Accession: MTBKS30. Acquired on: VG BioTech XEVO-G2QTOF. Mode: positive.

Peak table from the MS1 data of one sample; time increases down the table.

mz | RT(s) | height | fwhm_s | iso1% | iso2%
508.218 | 435 | 1.8e3 | 4 | - | -
281.154 | 435 | 1.5e3 | 3 | - | -
469.263 | 435 | 7.3e2 | 2 | - | -
437.274 | 435 | 1.0e3 | 1 | - | -
500.295 | 435 | 6.4e2 | 2 | - | -
488.287 | 435 | 6.2e2 | 3 | - | -
509.218 | 435 | 7.9e2 | 2 | - | -
959.487 | 435 | 7.8e2 | 1 | 50 | -
956.538 | 435 | 7.8e2 | 1 | - | -
437.267 | 436 | 1.6e3 | 4 | - | -
254.087 | 436 | 7.6e2 | 1 | - | -
267.173 | 436 | 7.3e2 | 3 | - | -
954.558 | 436 | 1.1e3 | 2 | - | -
438.272 | 436 | 8.1e2 | 2 | - | -
284.174 | 440 | 7.0e2 | 2 | - | -
499.239 | 441 | 6.1e2 | 2 | - | -
230.247 | 441 | 1.9e3 | 4 | - | -
499.231 | 442 | 1.9e3 | 4 | - | -
469.258 | 442 | 8.8e2 | 9 | - | -
507.222 | 442 | 7.5e2 | 1 | - | -
507.212 | 442 | 9.1e2 | 1 | - | -
451.252 | 442 | 6.6e2 | 2 | - | -
305.124 | 443 | 6.2e2 | 2 | - | -
500.231 | 443 | 6.7e2 | 1 | - | -
1016.524 | 443 | 9.3e2 | 1 | - | -
418.245 | 443 | 6.1e2 | 2 | - | -
294.193 | 443 | 1.8e3 | 3 | - | -
269.190 | 443 | 5.7e2 | 4 | - | -
978.563 | 443 | 2.0e3 | 2 | 40 | -
534.346 | 443 | 1.0e3 | 1 | 37 | -
275.184 | 443 | 5.7e2 | 1 | - | -
285.185 | 444 | 1.0e3 | 3 | - | -
143.070 | 444 | 8.4e2 | 4 | - | -
994.589 | 444 | 5.8e2 | 2 | 86 | -
942.543 | 444 | 1.9e3 | 2 | - | -
527.241 | 444 | 1.9e3 | 3 | - | -
959.551 | 444 | 1.3e3 | 3 | 65 | -
305.128 | 444 | 8.1e2 | 2 | - | -
762.881 | 444 | 6.2e2 | 2 | - | -
517.242 | 444 | 1.4e3 | 4 | 54 | -
417.242 | 444 | 1.8e3 | 3 | - | -
761.382 | 444 | 8.7e2 | 3 | 67 | -
1015.495 | 444 | 7.6e2 | 2 | - | -
158.963 | 444 | 6.1e2 | 1 | - | -
437.259 | 444 | 2.0e3 | 4 | 12 | -
1015.524 | 444 | 1.7e3 | 2 | - | -
285.611 | 444 | 1.3e3 | 2 | 33 | -
528.245 | 444 | 8.1e2 | 1 | - | -
275.178 | 444 | 7.7e2 | 3 | - | -
249.164 | 444 | 6.0e2 | 3 | - | -
263.141 | 444 | 5.5e2 | 2 | - | -
1015.513 | 444 | 2.0e3 | 1 | - | -
534.340 | 444 | 1.2e3 | 3 | - | -
285.114 | 444 | 7.9e2 | 3 | - | -
433.237 | 445 | 6.0e2 | 1 | - | -
978.584 | 445 | 1.0e3 | 1 | - | -
1016.512 | 445 | 9.2e2 | 2 | - | -
499.234 | 445 | 5.7e2 | 1 | - | -
488.301 | 447 | 8.6e2 | 2 | - | -
177.054 | 447 | 1.3e3 | 4 | 15 | -
516.329 | 447 | 5.8e2 | 4 | - | -
149.023 | 448 | 1.4e3 | 4 | - | -
325.236 | 450 | 6.1e2 | 2 | - | -
316.282 | 452 | 8.5e2 | 1 | - | -
203.180 | 452 | 6.0e2 | 3 | - | -
497.268 | 452 | 9.7e2 | 1 | - | -
316.284 | 452 | 1.1e3 | 3 | 24 | -
471.270 | 452 | 7.1e2 | 2 | - | -
435.259 | 453 | 9.0e2 | 1 | - | -
471.278 | 453 | 7.6e2 | 1 | 49 | -
267.170 | 453 | 6.4e2 | 1 | - | -
498.283 | 453 | 5.6e2 | 1 | - | -
453.264 | 453 | 1.5e3 | 4 | 29 | -
267.175 | 454 | 7.5e2 | 1 | 21 | -
498.275 | 454 | 7.7e2 | 2 | 40 | -
496.276 | 455 | 6.0e2 | 1 | - | -
498.277 | 456 | 7.2e2 | 1 | - | -
267.174 | 457 | 6.2e2 | 2 | - | -
497.269 | 458 | 1.1e3 | 2 | - | -
209.060 | 458 | 7.8e2 | 3 | - | -
497.276 | 458 | 9.9e2 | 2 | - | -
453.254 | 459 | 7.1e2 | 2 | - | -
158.960 | 459 | 7.0e2 | 4 | - | -
453.263 | 459 | 1.5e3 | 4 | 34 | -
516.328 | 459 | 5.9e2 | 3 | - | -
488.300 | 460 | 1.6e3 | 3 | - | -
184.985 | 460 | 5.9e2 | 4 | - | -
488.306 | 460 | 1.2e3 | 1 | - | -
435.253 | 460 | 2.0e3 | 4 | - | -
436.255 | 461 | 5.9e2 | 2 | - | -
453.259 | 462 | 7.2e2 | 1 | - | -
488.293 | 462 | 5.9e2 | 1 | - | -
488.304 | 462 | 7.6e2 | 2 | - | -
469.259 | 462 | 6.9e2 | 3 | - | -
469.263 | 463 | 6.6e2 | 1 | - | -
172.170 | 463 | 7.7e2 | 3 | - | -
111.522 | 464 | 6.3e2 | 0 | - | -
511.193 | 464 | 6.0e2 | 1 | - | -
435.249 | 465 | 5.5e2 | 2 | - | -
469.256 | 466 | 1.2e3 | 1 | 39 | -
433.238 | 467 | 2.1e3 | 3 | 45 | 19
184.986 | 469 | 7.0e2 | 5 | - | -
158.961 | 469 | 5.8e2 | 4 | - | -
111.521 | 472 | 6.3e2 | 1 | - | -
318.300 | 472 | 6.5e2 | 1 | 25 | -
318.303 | 472 | 7.0e2 | 1 | 23 | -
158.962 | 473 | 6.4e2 | 7 | - | -
433.239 | 474 | 1.2e3 | 4 | 27 | -
296.117 | 476 | 7.1e2 | 1 | 28 | -
986.587 | 476 | 6.5e2 | 1 | 45 | -
139.988 | 477 | 5.7e2 | 4 | - | -
982.506 | 477 | 5.6e2 | 1 | - | -
275.609 | 477 | 1.1e3 | 1 | - | -
944.550 | 477 | 5.8e2 | 1 | - | -
499.238 | 477 | 1.3e3 | 2 | - | -
510.235 | 477 | 1.0e3 | 4 | - | -
275.611 | 477 | 1.6e3 | 2 | - | -
959.574 | 477 | 1.2e3 | 2 | - | -
516.333 | 478 | 2.0e3 | 6 | 27 | -
417.240 | 478 | 1.5e3 | 1 | - | -
155.086 | 478 | 6.2e2 | 2 | - | -
276.608 | 478 | 5.6e2 | 3 | - | -
735.373 | 478 | 5.9e2 | 2 | 52 | -
958.566 | 478 | 2.1e3 | 3 | - | -
123.080 | 478 | 1.7e3 | 3 | - | -
296.123 | 478 | 1.7e3 | 4 | - | -
297.121 | 478 | 8.4e2 | 2 | 56 | -
417.243 | 478 | 1.7e3 | 3 | - | -
734.871 | 478 | 9.9e2 | 1 | 41 | -
490.237 | 478 | 7.0e2 | 1 | - | -
944.567 | 478 | 6.8e2 | 1 | - | -
500.235 | 478 | 6.6e2 | 3 | - | -
435.254 | 478 | 1.8e3 | 3 | - | -
275.608 | 478 | 1.4e3 | 2 | 34 | -
499.740 | 478 | 8.6e2 | 1 | - | -
455.271 | 478 | 6.7e2 | 3 | - | -
399.233 | 478 | 6.1e2 | 1 | - | -
986.600 | 478 | 1.2e3 | 3 | - | -
923.528 | 478 | 7.5e2 | 3 | - | -
734.372 | 478 | 7.8e2 | 1 | - | -
499.233 | 479 | 1.2e3 | 2 | 42 | -
489.304 | 479 | 9.8e2 | 2 | - | -
963.526 | 479 | 9.5e2 | 3 | 54 | -
923.539 | 479 | 9.1e2 | 1 | - | -
157.102 | 479 | 5.5e2 | 3 | - | -
296.623 | 479 | 6.1e2 | 4 | - | -
944.556 | 479 | 6.4e2 | 1 | - | -
959.561 | 479 | 9.6e2 | 1 | - | -
517.340 | 479 | 6.3e2 | 2 | - | -
489.311 | 479 | 6.3e2 | 1 | - | -
493.254 | 479 | 6.5e2 | 2 | - | -
987.596 | 479 | 8.5e2 | 2 | - | -
417.248 | 480 | 1.1e3 | 1 | - | -
268.178 | 481 | 9.7e2 | 1 | - | -
516.321 | 481 | 7.1e2 | 1 | - | -
437.269 | 481 | 1.2e3 | 3 | - | -
158.961 | 482 | 6.2e2 | 7 | - | -
139.988 | 482 | 5.5e2 | 4 | - | -
468.246 | 487 | 6.5e2 | 3 | 44 | -
500.340 | 487 | 7.6e2 | 1 | - | -
467.243 | 488 | 1.9e3 | 3 | - | -
169.084 | 488 | 6.2e2 | 1 | - | -
431.221 | 488 | 1.3e3 | 3 | 30 | -
184.986 | 488 | 7.5e2 | 7 | - | -
473.311 | 488 | 5.6e2 | 2 | - | -
419.248 | 489 | 7.4e2 | 1 | - | -
288.123 | 489 | 5.7e2 | 1 | - | -
472.305 | 489 | 1.7e3 | 3 | - | -
500.339 | 489 | 9.4e2 | 2 | - | -
269.190 | 489 | 1.3e3 | 4 | - | -
401.246 | 489 | 7.6e2 | 1 | - | -
493.236 | 489 | 6.3e2 | 2 | 37 | -
924.565 | 489 | 5.7e2 | 2 | 56 | 109
419.257 | 489 | 1.4e3 | 3 | - | -
401.253 | 490 | 6.3e2 | 1 | - | -
451.250 | 490 | 8.6e2 | 2 | - | -
470.298 | 490 | 7.2e2 | 1 | - | -
169.086 | 490 | 9.4e2 | 5 | - | -
500.332 | 490 | 6.9e2 | 2 | - | -
407.224 | 490 | 5.6e2 | 1 | - | -
487.293 | 490 | 8.5e2 | 1 | - | -
285.184 | 490 | 6.0e2 | 1 | - | -
454.264 | 491 | 9.9e2 | 3 | 24 | -
491.223 | 491 | 8.1e2 | 2 | 39 | -
451.243 | 491 | 9.8e2 | 3 | 33 | -
514.315 | 491 | 1.7e3 | 4 | 32 | -
498.320 | 491 | 9.4e2 | 3 | - | -
491.217 | 491 | 9.0e2 | 5 | 35 | -
469.277 | 491 | 9.4e2 | 1 | - | -
283.169 | 491 | 2.0e3 | 4 | - | -
407.220 | 491 | 7.7e2 | 3 | 28 | -
433.235 | 491 | 6.2e2 | 3 | - | -
470.285 | 492 | 1.4e3 | 4 | - | -
507.217 | 492 | 7.6e2 | 2 | - | -
265.158 | 492 | 1.7e3 | 4 | - | -
215.179 | 492 | 1.5e3 | 3 | 13 | -
491.227 | 492 | 6.8e2 | 1 | - | -
454.269 | 492 | 8.4e2 | 1 | - | -
326.240 | 492 | 1.1e3 | 4 | 16 | -
451.248 | 492 | 1.1e3 | 2 | - | -
498.320 | 492 | 8.0e2 | 1 | - | -
504.315 | 492 | 5.6e2 | 1 | - | -
525.246 | 493 | 9.6e2 | 2 | 38 | -
515.324 | 493 | 6.3e2 | 1 | - | -
469.277 | 493 | 1.4e3 | 2 | - | -
307.227 | 493 | 1.4e3 | 4 | - | -
307.231 | 494 | 7.2e2 | 1 | - | -
525.243 | 495 | 6.3e2 | 1 | - | -
469.281 | 495 | 5.6e2 | 1 | - | -
470.289 | 495 | 6.8e2 | 1 | - | -
285.189 | 496 | 8.4e2 | 1 | - | -
470.284 | 496 | 7.2e2 | 1 | - | -
267.177 | 497 | 6.2e2 | 2 | - | -
285.184 | 497 | 6.5e2 | 2 | - | -
483.237 | 497 | 6.0e2 | 4 | - | -
285.187 | 497 | 5.9e2 | 1 | - | -
139.987 | 497 | 5.8e2 | 12 | - | -
267.173 | 497 | 6.5e2 | 3 | - | -
184.985 | 499 | 7.5e2 | 3 | - | -
497.307 | 502 | 7.1e2 | 0 | - | -
335.255 | 502 | 7.5e2 | 1 | - | -
497.299 | 502 | 5.5e2 | 1 | - | -
368.143 | 503 | 7.7e2 | 1 | - | -
497.311 | 503 | 1.4e3 | 3 | - | -
261.221 | 503 | 1.7e3 | 3 | 19 | -
715.331 | 503 | 9.0e2 | 3 | 35 | 21
659.356 | 503 | 6.1e2 | 1 | 45 | -
335.259 | 503 | 1.2e3 | 3 | 33 | -
267.175 | 504 | 8.1e2 | 3 | - | -
659.366 | 504 | 8.9e2 | 3 | - | -
367.651 | 504 | 9.8e2 | 2 | - | -
354.272 | 504 | 1.7e3 | 3 | - | -
368.153 | 504 | 7.9e2 | 1 | - | -
694.405 | 504 | 6.4e2 | 1 | - | -
694.393 | 505 | 6.2e2 | 1 | - | -
354.278 | 506 | 5.5e2 | 1 | - | -
184.985 | 507 | 7.4e2 | 8 | - | -
477.277 | 508 | 1.1e3 | 1 | - | -
139.989 | 508 | 6.3e2 | 1 | - | -
418.246 | 509 | 7.9e2 | 2 | - | -
335.258 | 509 | 1.0e3 | 4 | 32 | -
499.327 | 510 | 6.7e2 | 2 | - | -
435.253 | 510 | 1.6e3 | 5 | 35 | -
491.212 | 510 | 7.5e2 | 1 | 38 | -
470.289 | 511 | 1.1e3 | 5 | - | -
90.506 | 512 | 5.7e2 | 2 | - | -
491.220 | 512 | 9.0e2 | 3 | 48 | -
492.273 | 512 | 1.1e3 | 3 | 39 | -
287.625 | 512 | 5.6e2 | 3 | 37 | -
520.330 | 512 | 1.6e3 | 3 | - | -
499.331 | 512 | 5.8e2 | 1 | - | -
412.210 | 512 | 5.6e2 | 2 | - | -
267.174 | 513 | 1.5e3 | 4 | - | -
498.329 | 514 | 9.7e2 | 2 | - | -
184.984 | 515 | 5.9e2 | 1 | - | -
158.960 | 515 | 6.0e2 | 1 | - | -
519.321 | 516 | 6.5e2 | 1 | - | -
111.521 | 517 | 6.3e2 | 3 | - | -
293.212 | 518 | 8.8e2 | 2 | - | -
90.506 | 520 | 5.5e2 | 1 | - | -
469.258 | 520 | 1.1e3 | 5 | - | -
518.323 | 522 | 1.4e3 | 4 | - | -
139.987 | 525 | 8.5e2 | 10 | - | -
494.324 | 526 | 6.1e2 | 3 | - | -
90.506 | 529 | 7.8e2 | 3 | - | -
184.987 | 533 | 8.0e2 | 1 | - | -
277.213 | 537 | 6.6e2 | 1 | - | -
90.506 | 537 | 7.0e2 | 2 | - | -
184.985 | 538 | 8.9e2 | 15 | 14 | -
184.983 | 538 | 6.7e2 | 1 | - | -
267.174 | 541 | 6.7e2 | 1 | 14 | -
498.316 | 542 | 6.0e2 | 1 | - | -
435.257 | 542 | 6.1e2 | 2 | 26 | -
498.322 | 542 | 6.7e2 | 1 | - | -
435.250 | 543 | 5.6e2 | 3 | 29 | -
284.330 | 545 | 6.6e2 | 2 | - | -
479.296 | 546 | 1.8e3 | 3 | 18 | -
337.273 | 546 | 1.1e3 | 4 | 27 | -
184.983 | 547 | 8.7e2 | 1 | - | -
284.332 | 548 | 7.2e2 | 2 | - | -
288.634 | 548 | 8.4e2 | 2 | - | -
412.211 | 548 | 6.2e2 | 2 | - | -
452.240 | 549 | 7.5e2 | 3 | 28 | -
532.342 | 551 | 8.1e2 | 1 | - | -
279.230 | 551 | 6.0e2 | 1 | - | -
262.225 | 551 | 6.5e2 | 3 | - | -
286.123 | 552 | 6.9e2 | 2 | - | -
335.257 | 552 | 1.5e3 | 4 | - | -
243.210 | 552 | 7.4e2 | 3 | 21 | -
279.236 | 552 | 5.7e2 | 1 | - | -
497.311 | 552 | 1.5e3 | 4 | - | -
553.278 | 552 | 1.8e3 | 4 | 36 | 7
286.126 | 552 | 6.9e2 | 1 | - | -
553.267 | 554 | 5.9e2 | 1 | - | -
553.291 | 554 | 5.6e2 | 1 | - | -
111.521 | 557 | 7.0e2 | 3 | - | -
520.344 | 559 | 1.4e3 | 1 | - | -
520.339 | 559 | 1.5e3 | 2 | - | -
184.985 | 565 | 1.1e3 | 22 | - | -
90.506 | 565 | 6.9e2 | 2 | - | -
111.520 | 570 | 7.7e2 | 1 | - | -
279.231 | 573 | 6.3e2 | 2 | - | -
184.985 | 575 | 9.4e2 | 3 | - | -
354.409 | 576 | 1.2e3 | 3 | - | -
354.405 | 579 | 6.1e2 | 1 | - | -
496.339 | 592 | 1.1e3 | 5 | - | -
522.363 | 594 | 8.5e2 | 2 | - | -
421.274 | 599 | 6.6e2 | 3 | - | -
186.981 | 602 | 6.6e2 | 4 | - | -
657.219 | 602 | 9.6e2 | 2 | - | -
673.225 | 602 | 9.1e2 | 1 | 49 | 60
673.210 | 603 | 5.7e2 | 2 | - | -
657.222 | 603 | 7.7e2 | 1 | - | -
184.985 | 606 | 1.3e3 | 48 | - | -
112.519 | 606 | 5.5e2 | 4 | - | -
149.023 | 606 | 1.6e3 | 5 | - | -
111.521 | 607 | 8.4e2 | 21 | - | -
139.988 | 607 | 1.0e3 | 13 | - | -
283.266 | 613 | 5.9e2 | 2 | - | -
283.262 | 613 | 5.7e2 | 2 | - | -
283.263 | 617 | 8.0e2 | 5 | - | -
90.509 | 617 | 5.5e2 | 1 | - | -
283.265 | 617 | 7.7e2 | 1 | - | -
283.265 | 619 | 7.9e2 | 1 | 23 | -
223.988 | 621 | 6.1e2 | 6 | - | -
283.266 | 622 | 5.6e2 | 1 | - | -
283.262 | 623 | 6.3e2 | 1 | - | -
283.263 | 627 | 7.5e2 | 6 | - | -
301.215 | 628 | 6.2e2 | 2 | - | -
173.133 | 629 | 5.8e2 | 4 | 21 | -
112.519 | 632 | 6.4e2 | 1 | - | -
223.989 | 632 | 5.9e2 | 3 | - | -
475.373 | 634 | 5.6e2 | 1 | - | -
283.263 | 635 | 7.8e2 | 7 | - | -
475.381 | 635 | 6.6e2 | 3 | - | -
223.989 | 638 | 6.0e2 | 5 | - | -
184.989 | 638 | 7.2e2 | 1 | - | -
112.519 | 642 | 6.0e2 | 3 | - | -
111.521 | 644 | 1.1e3 | 4 | - | -
90.506 | 644 | 9.7e2 | 2 | - | -
186.981 | 645 | 5.7e2 | 3 | - | -
1213.512 | 648 | 8.5e2 | 2 | - | -
1214.492 | 649 | 6.1e2 | 1 | 45 | -
609.265 | 650 | 2.1e3 | 4 | - | -
255.233 | 650 | 6.7e2 | 3 | - | -
639.264 | 651 | 6.1e2 | 1 | - | -
639.291 | 651 | 8.4e2 | 1 | - | -
637.265 | 651 | 6.2e2 | 1 | - | -
280.264 | 651 | 9.8e2 | 3 | - | -
570.587 | 652 | 5.8e2 | 1 | - | -
640.285 | 652 | 6.7e2 | 1 | - | -
263.237 | 652 | 6.1e2 | 1 | - | -
570.600 | 652 | 8.7e2 | 2 | - | -
153.128 | 652 | 6.0e2 | 3 | - | -
598.630 | 653 | 2.1e3 | 3 | - | -
255.232 | 653 | 5.5e2 | 3 | - | -
268.272 | 653 | 1.3e3 | 7 | - | -
621.271 | 654 | 6.0e2 | 2 | - | -
599.633 | 654 | 1.1e3 | 3 | - | -
606.247 | 654 | 1.1e3 | 2 | - | -
591.395 | 654 | 5.6e2 | 4 | - | -
606.238 | 654 | 8.7e2 | 3 | - | -
377.328 | 656 | 9.3e2 | 6 | - | -
249.257 | 656 | 7.1e2 | 6 | 17 | -
279.232 | 656 | 1.8e3 | 3 | 26 | -
421.351 | 656 | 6.4e2 | 4 | - | -
609.271 | 656 | 5.6e2 | 3 | - | -
621.267 | 656 | 1.2e3 | 2 | - | -
377.325 | 656 | 8.6e2 | 5 | - | -
352.319 | 656 | 7.2e2 | 3 | - | -
620.263 | 656 | 5.9e2 | 5 | - | -
415.279 | 656 | 5.5e2 | 2 | - | -
459.308 | 656 | 6.0e2 | 6 | - | -
635.412 | 656 | 6.7e2 | 1 | - | -
608.265 | 657 | 7.3e2 | 3 | 58 | -
153.131 | 657 | 6.5e2 | 2 | - | -
570.458 | 657 | 5.9e2 | 4 | - | -
526.434 | 657 | 6.7e2 | 1 | - | -
457.368 | 657 | 1.1e3 | 2 | 35 | -
505.293 | 657 | 9.8e2 | 2 | - | -
431.316 | 657 | 1.6e3 | 3 | 37 | -
531.344 | 657 | 1.2e3 | 3 | 46 | -
614.485 | 657 | 5.9e2 | 4 | 38 | -
171.149 | 657 | 8.6e2 | 6 | - | -
538.447 | 657 | 1.4e3 | 3 | 40 | 14
493.389 | 657 | 1.0e3 | 2 | 32 | -
512.397 | 658 | 7.0e2 | 2 | - | -
503.338 | 658 | 5.8e2 | 2 | - | -
547.358 | 658 | 5.6e2 | 2 | - | -
526.432 | 658 | 6.3e2 | 1 | 54 | -
421.349 | 658 | 5.8e2 | 1 | - | -
476.376 | 658 | 7.9e2 | 1 | - | -
653.295 | 659 | 1.2e3 | 2 | - | -
626.666 | 659 | 8.0e2 | 2 | - | -
102.129 | 659 | 6.3e2 | 1 | - | -
653.305 | 659 | 1.1e3 | 1 | - | -
149.023 | 659 | 1.0e3 | 8 | - | -
620.266 | 659 | 6.3e2 | 2 | - | -
653.262 | 660 | 8.1e2 | 2 | 54 | -
621.268 | 660 | 1.2e3 | 1 | - | -
